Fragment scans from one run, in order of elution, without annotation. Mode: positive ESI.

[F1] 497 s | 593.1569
91.059 , 23 | 123.041 , 29 | 147.067 , 21 | 149.046 , 63 | 150.047 , 19 | 167.058 , 50 | 221.083 , 22 | 223.092 , 21 | 225.042 , 16 | 237.110 , 18 | 239.096 , 24 | 281.049 , 19 | 295.151 , 17 | 299.064 , 46 | 309.334 , 17 | 310.313 , 100 | 311.316 , 16 | 323.145 , 18 | 326.968 , 24 | 327.335 , 38 | 329.154 , 20 | 355.070 , 33 | 384.959 , 21 | 402.962 , 16 | 415.034 , 35 | 418.996 , 48 | 489.061 , 17 | 591.289 , 20

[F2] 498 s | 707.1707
123.043 , 5 | 207.031 , 3 | 209.012 , 3 | 223.069 , 3 | 225.065 , 3 | 237.113 , 2 | 267.001 , 4 | 285.008 , 2 | 298.087 , 3 | 299.060 , 2 | 300.072 , 3 | 301.059 , 3 | 329.156 , 2 | 345.185 , 2 | 355.072 , 3 | 357.073 , 5 | 371.104 , 4 | 372.103 , 3 | 373.097 , 5 | 385.178 , 2 | 401.179 , 2 | 431.083 , 3 | 432.089 , 2 | 445.129 , 2 | 447.121 , 4 | 705.338 , 2 | 705.383 , 2 | 707.169 , 100

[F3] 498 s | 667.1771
123.043 , 12 | 147.068 , 28 | 149.044 , 40 | 167.058 , 12 | 190.999 , 16 | 209.009 , 13 | 209.081 , 14 | 221.084 , 17 | 223.066 , 14 | 225.042 , 42 | 239.098 , 39 | 281.053 , 25 | 285.007 , 23 | 299.063 , 28 | 307.154 , 14 | 311.290 , 23 | 324.991 , 26 | 341.019 , 25 | 355.072 , 61 | 356.071 , 22 | 357.069 , 14 | 359.032 , 78 | 360.027 , 19 | 418.987 , 14 | 429.088 , 100 | 430.090 , 24 | 431.093 , 30 | 665.343 , 13

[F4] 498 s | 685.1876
149.043 , 19 | 167.056 , 40 | 191.000 , 26 | 207.032 , 55 | 223.062 , 100 | 225.044 , 63 | 250.965 , 18 | 265.021 , 21 | 266.998 , 66 | 268.001 , 20 | 281.055 , 21 | 285.011 , 58 | 286.009 , 17 | 297.083 , 27 | 299.065 , 56 | 355.069 , 73 | 356.069 , 31 | 359.029 , 51 | 360.030 , 33 | 371.102 , 69 | 372.105 , 28 | 373.099 , 31 | 429.089 , 71 | 430.094 , 33 | 431.087 , 21 | 445.126 , 57 | 447.123 , 21 | 682.329 , 18

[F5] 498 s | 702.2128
149.046 , 19 | 167.059 , 31 | 207.031 , 39 | 223.066 , 100 | 224.066 , 25 | 225.044 , 81 | 267.000 , 37 | 268.979 , 29 | 281.049 , 42 | 282.051 , 18 | 285.008 , 42 | 297.087 , 55 | 298.086 , 36 | 299.063 , 94 | 300.061 , 19 | 341.012 , 19 | 341.163 , 21 | 355.077 , 56 | 356.071 , 19 | 357.067 , 32 | 359.025 , 29 | 360.025 , 22 | 371.107 , 96 | 372.098 , 69 | 373.100 , 26 | 429.087 , 41 | 445.123 , 41 | 698.423 , 28

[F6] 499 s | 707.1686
111.082 , 2 | 123.042 , 3 | 147.064 , 3 | 209.021 , 2 | 209.082 , 2 | 223.065 , 3 | 225.039 , 3 | 225.063 , 3 | 226.046 , 2 | 251.090 , 2 | 285.012 , 2 | 299.070 , 2 | 329.161 , 3 | 355.073 , 2 | 357.070 , 2 | 359.026 , 2 | 371.101 , 3 | 372.107 , 3 | 373.102 , 5 | 375.087 , 2 | 430.088 , 2 | 431.107 , 3 | 445.121 , 2 | 446.126 , 2 | 447.120 , 2 | 703.562 , 2 | 705.367 , 3 | 707.169 , 100

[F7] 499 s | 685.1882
149.047 , 70 | 195.102 , 19 | 207.034 , 23 | 209.012 , 21 | 209.079 , 22 | 223.064 , 57 | 225.043 , 64 | 250.979 , 20 | 267.000 , 33 | 281.052 , 34 | 285.008 , 33 | 286.014 , 20 | 301.078 , 16 | 311.296 , 42 | 325.166 , 20 | 341.034 , 16 | 355.077 , 100 | 359.030 , 68 | 360.032 , 44 | 361.023 , 21 | 371.101 , 77 | 373.098 , 26 | 381.192 , 23 | 387.199 , 16 | 429.089 , 51 | 430.094 , 36 | 431.092 , 30 | 445.125 , 23

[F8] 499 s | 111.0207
78.999 , 20 | 79.998 , 4 | 83.996 , 9 | 84.995 , 4 | 87.004 , 2 | 87.863 , 2 | 88.005 , 80 | 88.087 , 2 | 89.002 , 27 | 93.002 , 6 | 96.013 , 2 | 97.010 , 100 | 97.073 , 3 | 98.005 , 30 | 98.998 , 8 | 100.013 , 17 | 101.011 , 4 | 106.015 , 40 | 107.013 , 12 | 109.019 , 16

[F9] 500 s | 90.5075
79.000 , 13 | 79.996 , 20 | 85.931 , 15 | 88.003 , 100 | 89.003 , 14

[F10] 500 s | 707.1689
100.084 , 14 | 101.058 , 18 | 107.087 , 14 | 109.070 , 14 | 119.086 , 20 | 123.042 , 21 | 135.114 , 12 | 138.062 , 16 | 151.147 , 20 | 179.062 , 17 | 181.086 , 47 | 197.076 , 20 | 209.084 , 14 | 221.082 , 19 | 223.934 , 16 | 233.982 , 13 | 335.145 , 14 | 349.199 , 18 | 365.192 , 15 | 385.194 , 13 | 386.192 , 20 | 397.192 , 18 | 477.237 , 15 | 592.287 , 14 | 705.372 , 15 | 705.424 , 13 | 705.485 , 22 | 707.176 , 100

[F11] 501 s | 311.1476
97.063 , 18 | 109.104 , 14 | 122.111 , 19 | 123.037 , 16 | 123.078 , 24 | 130.962 , 16 | 133.102 , 15 | 137.059 , 29 | 139.082 , 16 | 139.110 , 14 | 143.112 , 14 | 164.084 , 20 | 165.096 , 15 | 165.128 , 14 | 179.070 , 21 | 181.085 , 37 | 191.144 , 18 | 210.091 , 16 | 218.872 , 18 | 236.095 , 15 | 237.111 , 49 | 253.108 , 21 | 279.116 , 16 | 293.286 , 15 | 294.184 , 14 | 309.126 , 79 | 309.167 , 29 | 311.150 , 100

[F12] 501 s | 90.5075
78.999 , 31 | 83.998 , 20 | 88.004 , 100 | 89.004 , 23

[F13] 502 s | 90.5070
79.000 , 38 | 79.996 , 9 | 88.005 , 100 | 89.005 , 10

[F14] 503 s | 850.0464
123.040 , 5 | 139.111 , 6 | 167.937 , 6 | 210.913 , 5 | 223.095 , 5 | 227.926 , 11 | 236.959 , 5 | 237.109 , 8 | 245.939 , 6 | 246.920 , 6 | 248.918 , 5 | 265.103 , 6 | 277.148 , 8 | 311.147 , 5 | 329.157 , 5 | 411.949 , 5 | 543.969 , 5 | 561.461 , 5 | 655.992 , 5 | 675.977 , 16 | 676.976 , 5 | 695.991 , 7 | 808.003 , 100 | 809.001 , 10 | 846.415 , 5 | 846.465 , 5 | 846.647 , 5 | 850.036 , 10

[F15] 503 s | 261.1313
83.084 , 5 | 87.960 , 4 | 97.067 , 11 | 99.046 , 8 | 100.968 , 7 | 117.961 , 7 | 125.097 , 7 | 149.058 , 7 | 155.109 , 7 | 158.055 , 7 | 162.056 , 4 | 170.991 , 4 | 176.002 , 4 | 183.101 , 7 | 184.988 , 7 | 190.086 , 3 | 195.141 , 5 | 199.094 , 7 | 209.015 , 6 | 243.080 , 8 | 261.131 , 100

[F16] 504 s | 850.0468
97.062 , 7 | 101.059 , 6 | 119.084 , 5 | 123.041 , 16 | 135.126 , 5 | 179.074 , 6 | 183.957 , 6 | 193.083 , 5 | 197.077 , 5 | 207.921 , 5 | 212.100 , 5 | 212.921 , 5 | 225.109 , 5 | 227.924 , 5 | 245.940 , 15 | 265.112 , 6 | 267.121 , 6 | 320.918 , 5 | 329.156 , 7 | 330.162 , 5 | 415.195 , 6 | 494.370 , 5 | 543.964 , 5 | 675.979 , 15 | 808.001 , 100 | 809.009 , 16 | 847.421 , 5 | 847.636 , 6

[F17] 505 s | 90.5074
78.999 , 9 | 83.999 , 14 | 84.947 , 11 | 87.918 , 5 | 88.005 , 100 | 89.003 , 14

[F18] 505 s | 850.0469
123.041 , 7 | 137.059 , 6 | 139.072 , 8 | 153.058 , 4 | 175.989 , 10 | 179.107 , 6 | 195.102 , 5 | 197.084 , 5 | 225.927 , 5 | 227.929 , 6 | 234.968 , 6 | 235.092 , 6 | 236.961 , 8 | 247.939 , 5 | 248.918 , 11 | 249.928 , 4 | 255.120 , 10 | 269.130 , 5 | 319.931 , 8 | 339.935 , 7 | 342.178 , 5 | 471.202 , 4 | 563.976 , 7 | 655.998 , 5 | 675.981 , 12 | 808.000 , 100 | 809.007 , 12 | 850.040 , 9

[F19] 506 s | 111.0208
78.000 , 3 | 78.999 , 22 | 83.997 , 6 | 84.945 , 2 | 84.995 , 3 | 88.004 , 76 | 89.002 , 14 | 91.010 , 3 | 93.003 , 3 | 97.010 , 100 | 97.953 , 2 | 98.006 , 21 | 99.014 , 2 | 100.013 , 18 | 101.010 , 5 | 105.016 , 2 | 106.015 , 22 | 107.014 , 7 | 109.019 , 8

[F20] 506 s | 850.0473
123.044 , 6 | 137.057 , 5 | 166.033 , 4 | 185.952 , 5 | 193.084 , 6 | 207.927 , 4 | 212.916 , 6 | 223.095 , 5 | 225.925 , 5 | 227.926 , 13 | 228.910 , 6 | 239.125 , 6 | 243.942 , 5 | 246.923 , 10 | 255.123 , 10 | 267.115 , 7 | 275.128 , 6 | 291.159 , 5 | 299.256 , 6 | 319.946 , 6 | 401.187 , 5 | 543.961 , 7 | 544.971 , 8 | 655.979 , 6 | 675.989 , 7 | 807.997 , 100 | 809.005 , 10 | 850.057 , 5

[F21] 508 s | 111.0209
78.999 , 16 | 83.998 , 9 | 84.996 , 4 | 88.004 , 100 | 89.003 , 23 | 97.010 , 92 | 98.007 , 22 | 98.962 , 4 | 99.009 , 3 | 100.015 , 7 | 101.011 , 6 | 106.015 , 36 | 107.014 , 6 | 109.020 , 13 | 111.021 , 3

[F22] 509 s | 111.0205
78.999 , 33 | 79.999 , 4 | 83.998 , 19 | 88.005 , 78 | 89.002 , 25 | 91.009 , 3 | 93.001 , 7 | 96.988 , 2 | 97.010 , 100 | 98.005 , 14 | 100.013 , 16 | 101.013 , 5 | 102.872 , 2 | 103.110 , 2 | 106.014 , 40 | 107.011 , 13 | 109.020 , 23

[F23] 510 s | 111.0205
78.999 , 32 | 79.998 , 4 | 83.998 , 9 | 88.004 , 79 | 89.002 , 15 | 97.010 , 100 | 97.953 , 2 | 98.007 , 28 | 98.964 , 3 | 99.001 , 3 | 100.014 , 15 | 101.007 , 5 | 106.015 , 42 | 107.012 , 4 | 109.020 , 14

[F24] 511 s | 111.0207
79.000 , 39 | 79.997 , 4 | 83.997 , 9 | 84.946 , 3 | 84.994 , 2 | 87.007 , 3 | 88.005 , 100 | 88.107 , 3 | 89.003 , 11 | 91.010 , 3 | 97.010 , 100 | 98.007 , 31 | 98.960 , 2 | 98.998 , 5 | 100.013 , 21 | 100.957 , 3 | 101.010 , 4 | 106.015 , 51 | 107.014 , 4 | 109.019 , 15

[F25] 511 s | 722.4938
123.043 , 10 | 123.080 , 6 | 137.097 , 6 | 193.083 , 7 | 197.081 , 9 | 251.052 , 6 | 327.078 , 49 | 328.084 , 12 | 383.140 , 20 | 412.202 , 4 | 413.180 , 5 | 439.205 , 41 | 440.208 , 7 | 495.270 , 38 | 496.271 , 24 | 497.277 , 11 | 551.322 , 13 | 552.328 , 6 | 607.398 , 12 | 608.395 , 12 | 637.283 , 5 | 663.455 , 79 | 664.465 , 23 | 665.465 , 6 | 666.461 , 4 | 685.436 , 100 | 686.438 , 41 | 719.372 , 4

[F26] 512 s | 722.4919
113.060 , 8 | 121.098 , 5 | 123.043 , 11 | 153.094 , 4 | 165.090 , 4 | 171.084 , 5 | 251.049 , 12 | 251.125 , 5 | 267.123 , 6 | 283.122 , 5 | 327.079 , 47 | 328.077 , 5 | 383.143 , 32 | 385.191 , 6 | 387.213 , 10 | 403.197 , 8 | 439.203 , 34 | 440.209 , 14 | 495.267 , 44 | 496.274 , 18 | 551.326 , 9 | 607.385 , 18 | 608.391 , 14 | 663.454 , 82 | 664.460 , 31 | 685.436 , 100 | 686.450 , 24 | 720.358 , 5

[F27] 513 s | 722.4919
147.115 , 7 | 151.149 , 6 | 193.083 , 6 | 197.081 , 7 | 211.094 , 6 | 233.038 , 7 | 235.141 , 7 | 251.048 , 21 | 307.105 , 7 | 327.077 , 37 | 328.083 , 11 | 330.157 , 6 | 383.142 , 19 | 384.152 , 6 | 385.154 , 7 | 439.205 , 49 | 439.266 , 5 | 440.211 , 13 | 495.266 , 48 | 496.272 , 17 | 497.275 , 6 | 551.323 , 12 | 607.396 , 51 | 608.400 , 8 | 663.455 , 88 | 664.458 , 37 | 685.436 , 100 | 686.440 , 36

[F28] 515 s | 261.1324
80.950 , 6 | 83.086 , 7 | 95.082 , 5 | 112.989 , 4 | 115.048 , 7 | 127.052 , 6 | 135.114 , 7 | 137.098 , 8 | 141.090 , 5 | 147.089 , 2 | 159.072 , 5 | 161.078 , 5 | 170.999 , 5 | 180.991 , 5 | 183.201 , 3 | 191.065 , 5 | 202.987 , 9 | 203.105 , 5 | 205.187 , 8 | 207.010 , 8 | 210.887 , 5 | 220.890 , 4 | 225.074 , 2 | 237.025 , 5 | 252.909 , 6 | 261.131 , 100

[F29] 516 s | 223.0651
81.937 , 26 | 99.115 , 16 | 111.046 , 19 | 117.978 , 23 | 121.105 , 18 | 124.957 , 17 | 136.093 , 19 | 137.010 , 19 | 137.963 , 38 | 140.955 , 18 | 141.934 , 24 | 146.993 , 17 | 149.136 , 22 | 156.982 , 20 | 164.989 , 19 | 174.970 , 22 | 177.970 , 27 | 180.982 , 17 | 183.105 , 17 | 191.008 , 23 | 193.002 , 22 | 200.973 , 56 | 207.027 , 86 | 208.031 , 19 | 209.013 , 100 | 211.005 , 24 | 221.115 , 27 | 223.067 , 74

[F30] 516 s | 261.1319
99.044 , 7 | 118.971 , 6 | 119.088 , 12 | 121.100 , 7 | 122.009 , 6 | 140.082 , 5 | 155.066 , 6 | 155.109 , 6 | 167.969 , 5 | 175.034 , 6 | 177.088 , 6 | 193.004 , 7 | 194.940 , 7 | 242.024 , 7 | 259.287 , 7 | 261.133 , 100

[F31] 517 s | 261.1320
85.027 , 6 | 93.072 , 10 | 132.007 , 8 | 144.046 , 5 | 172.040 , 12 | 172.967 , 8 | 174.019 , 10 | 174.996 , 5 | 176.070 , 6 | 185.040 , 9 | 197.163 , 6 | 202.989 , 10 | 203.103 , 10 | 215.019 , 15 | 215.111 , 5 | 220.877 , 6 | 221.072 , 6 | 225.041 , 13 | 251.900 , 7 | 261.132 , 100

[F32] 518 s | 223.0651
84.939 , 29 | 101.059 , 15 | 119.084 , 12 | 131.089 , 12 | 133.011 , 22 | 137.965 , 13 | 140.945 , 25 | 148.971 , 12 | 151.026 , 22 | 153.073 , 14 | 153.955 , 12 | 153.982 , 13 | 154.998 , 12 | 159.946 , 16 | 160.993 , 17 | 161.096 , 13 | 162.965 , 16 | 164.985 , 25 | 182.081 , 13 | 189.024 , 12 | 191.000 , 65 | 192.001 , 22 | 200.971 , 100 | 204.006 , 13 | 205.155 , 12 | 207.034 , 90 | 209.012 , 27 | 223.064 , 17

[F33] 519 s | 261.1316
109.065 , 6 | 117.962 , 6 | 123.081 , 5 | 124.086 , 7 | 134.107 , 8 | 158.967 , 8 | 160.958 , 8 | 172.128 , 8 | 172.958 , 7 | 173.009 , 6 | 175.113 , 5 | 201.105 , 7 | 213.840 , 3 | 215.052 , 7 | 222.940 , 4 | 223.090 , 6 | 261.133 , 100

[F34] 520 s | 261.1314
87.040 , 10 | 97.064 , 9 | 113.055 , 3 | 123.079 , 8 | 145.028 , 8 | 173.014 , 8 | 175.011 , 9 | 189.978 , 9 | 207.035 , 10 | 245.103 , 9 | 261.131 , 100

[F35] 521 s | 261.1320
97.104 , 7 | 99.083 , 5 | 101.061 , 7 | 111.078 , 7 | 122.072 , 5 | 124.085 , 6 | 148.119 , 6 | 180.854 , 4 | 185.085 , 6 | 203.162 , 8 | 205.118 , 3 | 207.032 , 3 | 209.012 , 3 | 213.115 , 6 | 221.083 , 7 | 233.898 , 12 | 261.134 , 100

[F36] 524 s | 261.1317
93.070 , 9 | 99.082 , 9 | 101.059 , 7 | 102.967 , 5 | 109.028 , 15 | 144.963 , 6 | 151.108 , 9 | 158.084 , 6 | 165.105 , 6 | 169.090 , 9 | 177.086 , 8 | 177.933 , 8 | 189.092 , 8 | 189.110 , 6 | 238.878 , 7 | 243.169 , 8 | 256.886 , 7 | 261.131 , 100

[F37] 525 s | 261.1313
79.056 , 7 | 97.065 , 6 | 107.072 , 5 | 110.071 , 6 | 115.964 , 8 | 125.058 , 7 | 129.068 , 9 | 133.103 , 11 | 133.974 , 7 | 146.977 , 5 | 156.974 , 6 | 162.960 , 6 | 176.105 , 6 | 176.141 , 9 | 187.036 , 6 | 189.095 , 9 | 201.112 , 5 | 209.123 , 4 | 215.888 , 7 | 220.993 , 10 | 223.067 , 6 | 223.093 , 7 | 227.861 , 5 | 235.917 , 7 | 243.144 , 4 | 261.134 , 100

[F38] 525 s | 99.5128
78.999 , 11 | 88.005 , 33 | 91.988 , 14 | 92.999 , 8 | 93.059 , 11 | 97.011 , 100 | 98.007 , 43

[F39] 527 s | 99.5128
79.995 , 21 | 83.088 , 15 | 88.006 , 55 | 89.002 , 50 | 91.052 , 24 | 93.002 , 25 | 97.009 , 100 | 98.008 , 79

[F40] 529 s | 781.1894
123.042 , 34 | 123.079 , 10 | 139.078 , 10 | 181.087 , 10 | 195.100 , 10 | 205.016 , 10 | 209.029 , 10 | 211.098 , 10 | 223.063 , 12 | 223.101 , 10 | 225.044 , 18 | 266.998 , 12 | 267.123 , 12 | 283.034 , 12 | 284.038 , 9 | 299.069 , 16 | 356.075 , 16 | 357.073 , 13 | 371.100 , 15 | 372.112 , 12 | 373.107 , 9 | 385.187 , 10 | 403.199 , 19 | 429.100 , 14 | 431.075 , 10 | 693.993 , 27 | 779.398 , 11 | 781.186 , 100

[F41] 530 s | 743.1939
123.043 , 22 | 147.066 , 13 | 149.047 , 61 | 167.056 , 28 | 209.083 , 12 | 221.086 , 13 | 225.042 , 59 | 239.093 , 33 | 265.021 , 14 | 267.000 , 12 | 281.052 , 41 | 282.053 , 12 | 299.064 , 100 | 300.063 , 36 | 301.056 , 16 | 341.023 , 12 | 344.974 , 12 | 355.070 , 43 | 359.028 , 26 | 361.025 , 17 | 415.038 , 31 | 417.029 , 13 | 429.091 , 30 | 430.091 , 23 | 431.086 , 12 | 503.105 , 19 | 504.112 , 16 | 741.437 , 81

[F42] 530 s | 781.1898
123.045 , 46 | 137.056 , 34 | 165.055 , 27 | 195.101 , 33 | 197.078 , 30 | 225.930 , 26 | 251.130 , 26 | 255.118 , 18 | 267.007 , 25 | 269.143 , 18 | 281.058 , 32 | 297.097 , 19 | 307.157 , 21 | 313.164 , 18 | 337.944 , 26 | 369.182 , 25 | 371.099 , 18 | 373.100 , 33 | 403.195 , 18 | 422.234 , 17 | 432.197 , 17 | 446.127 , 19 | 447.125 , 17 | 693.987 , 49 | 736.045 , 18 | 779.407 , 33 | 779.515 , 22 | 781.186 , 100

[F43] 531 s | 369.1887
83.013 , 27 | 113.064 , 27 | 121.063 , 34 | 123.041 , 69 | 124.053 , 24 | 135.073 , 18 | 137.058 , 19 | 141.089 , 16 | 143.075 , 15 | 149.047 , 15 | 163.074 , 15 | 169.051 , 24 | 177.091 , 25 | 181.082 , 19 | 182.091 , 19 | 195.102 , 37 | 209.078 , 30 | 210.087 , 18 | 237.114 , 46 | 241.043 , 17 | 251.120 , 18 | 279.120 , 17 | 285.013 , 44 | 295.150 , 27 | 355.070 , 78 | 356.074 , 18 | 367.176 , 100 | 369.194 , 100

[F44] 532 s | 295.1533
94.043 , 15 | 97.066 , 28 | 101.064 , 16 | 121.062 , 30 | 121.098 , 31 | 123.043 , 34 | 124.085 , 19 | 132.981 , 16 | 137.058 , 31 | 149.094 , 24 | 149.132 , 23 | 153.044 , 19 | 169.120 , 17 | 179.067 , 27 | 189.116 , 20 | 223.023 , 16 | 235.130 , 19 | 237.109 , 40 | 238.112 , 29 | 254.111 , 24 | 265.022 , 23 | 277.145 , 24 | 277.213 , 16 | 281.053 , 27 | 293.142 , 40 | 293.172 , 41 | 293.204 , 19 | 295.156 , 100

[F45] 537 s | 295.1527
99.048 , 14 | 123.041 , 11 | 123.083 , 23 | 123.118 , 11 | 137.101 , 13 | 151.145 , 14 | 155.106 , 13 | 165.091 , 22 | 170.167 , 15 | 179.104 , 11 | 185.011 , 13 | 206.084 , 15 | 209.073 , 13 | 210.011 , 15 | 221.118 , 24 | 235.127 , 15 | 237.112 , 49 | 238.120 , 12 | 256.255 , 11 | 265.023 , 32 | 266.017 , 29 | 266.999 , 21 | 281.053 , 19 | 282.063 , 10 | 284.035 , 11 | 293.136 , 52 | 293.178 , 27 | 295.151 , 100

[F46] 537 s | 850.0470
123.037 , 4 | 153.987 , 4 | 181.084 , 9 | 197.074 , 4 | 199.026 , 5 | 209.084 , 4 | 212.916 , 7 | 221.114 , 4 | 227.927 , 8 | 228.911 , 4 | 232.921 , 5 | 233.180 , 4 | 237.111 , 5 | 247.930 , 4 | 281.134 , 4 | 293.134 , 4 | 341.146 , 4 | 399.200 , 4 | 455.229 , 5 | 459.223 , 4 | 475.211 , 4 | 621.330 , 5 | 675.973 , 13 | 808.000 , 100 | 809.010 , 14 | 847.423 , 6 | 847.463 , 8 | 850.053 , 8

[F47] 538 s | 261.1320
87.962 , 5 | 87.976 , 4 | 123.082 , 4 | 151.055 , 8 | 163.075 , 7 | 165.089 , 5 | 171.029 , 7 | 175.055 , 5 | 194.871 , 5 | 215.028 , 6 | 223.054 , 4 | 225.143 , 7 | 238.883 , 7 | 245.883 , 10 | 253.905 , 5 | 259.043 , 7 | 261.133 , 100

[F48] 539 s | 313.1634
85.030 , 17 | 95.045 , 40 | 111.081 , 25 | 121.067 , 17 | 123.043 , 36 | 138.058 , 16 | 149.096 , 16 | 158.022 , 18 | 162.056 , 20 | 163.075 , 15 | 172.088 , 17 | 179.137 , 18 | 181.088 , 68 | 183.063 , 20 | 190.108 , 20 | 191.001 , 31 | 193.079 , 19 | 196.115 , 17 | 223.069 , 22 | 224.065 , 16 | 225.043 , 48 | 231.001 , 18 | 233.161 , 17 | 255.132 , 17 | 311.117 , 17 | 311.157 , 69 | 311.181 , 35 | 313.167 , 100

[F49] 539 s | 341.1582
84.089 , 16 | 85.102 , 17 | 101.063 , 31 | 109.102 , 47 | 111.077 , 17 | 111.116 , 33 | 111.946 , 21 | 121.103 , 19 | 138.097 , 17 | 147.081 , 22 | 153.092 , 17 | 155.064 , 17 | 157.084 , 29 | 189.127 , 18 | 191.067 , 31 | 193.083 , 21 | 209.080 , 100 | 221.115 , 31 | 223.096 , 43 | 251.127 , 20 | 255.123 , 24 | 267.126 , 24 | 299.096 , 17 | 304.306 , 17 | 339.132 , 25 | 339.180 , 54 | 339.225 , 18 | 339.349 , 26

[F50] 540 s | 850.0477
123.041 , 12 | 125.096 , 5 | 137.058 , 14 | 151.075 , 5 | 167.944 , 5 | 177.136 , 5 | 185.950 , 5 | 195.105 , 9 | 197.080 , 8 | 198.096 , 5 | 209.081 , 6 | 227.929 , 10 | 245.938 , 20 | 246.924 , 9 | 248.918 , 10 | 251.135 , 5 | 299.929 , 5 | 357.954 , 6 | 417.251 , 6 | 519.236 , 6 | 543.970 , 5 | 655.972 , 7 | 675.984 , 14 | 808.002 , 100 | 808.999 , 11 | 809.994 , 8 | 846.398 , 7 | 847.413 , 5

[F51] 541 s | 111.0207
78.999 , 25 | 79.997 , 7 | 83.997 , 4 | 84.945 , 3 | 88.005 , 93 | 89.003 , 23 | 90.040 , 2 | 97.010 , 100 | 98.003 , 17 | 99.008 , 3 | 100.011 , 8 | 101.016 , 5 | 104.889 , 2 | 106.015 , 30 | 107.013 , 17 | 109.018 , 8

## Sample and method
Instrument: maXis
Method: maXis
Run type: blank
Title: UCSF E lenta cultures of 30 isolates
Repository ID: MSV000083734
